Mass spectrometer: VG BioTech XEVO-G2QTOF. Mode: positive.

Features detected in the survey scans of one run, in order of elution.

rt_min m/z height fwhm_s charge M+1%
4.49 834.283 2.9e2 5 - -
4.49 499.147 2.3e2 12 - -
4.49 141.089 2.3e2 16 - -
4.49 606.278 1.9e2 10 - -
4.49 355.102 1.7e2 13 - -
4.49 604.268 1.4e2 9 - -
4.49 609.160 1.2e2 10 - -
4.49 583.201 1.2e2 8 - -
4.50 706.220 2.1e2 12 - -
4.50 369.129 1.6e2 8 - -
4.53 393.186 4.1e2 7 - -
4.53 651.218 3.2e2 11 - -
4.53 660.257 2.9e2 7 - -
4.53 414.252 2.8e2 5 - -
4.55 135.081 4.0e2 6 - -
4.55 818.236 3.0e2 5 - -
4.55 121.100 2.4e2 5 - -
4.55 147.117 1.7e2 11 - -
4.55 818.207 1.7e2 9 - -
4.55 107.087 1.2e2 20 - -
4.59 527.207 2.8e2 7 - -
4.59 707.243 1.6e2 7 - -
4.59 233.154 1.4e2 9 - -
4.60 159.066 3.4e2 4 - -
4.60 143.107 1.6e2 6 - -
4.61 636.259 2.8e2 3 - -
4.61 739.331 2.2e2 5 - -
4.61 211.166 1.4e2 3 - -
4.61 265.186 2.0e2 6 - -
4.61 777.275 1.6e2 7 - -
4.61 236.145 1.3e2 6 - -
4.61 181.122 1.3e2 19 - -
4.61 303.048 1.1e2 4 - -
4.62 186.954 2.0e2 7 - -
4.62 450.106 1.7e2 1 - -
4.62 184.985 1.4e2 2 - -
4.62 401.170 2.1e2 3 - -
4.63 590.273 2.7e2 3 - -
4.63 511.194 1.3e2 7 - -
4.64 777.253 2.0e2 3 - -
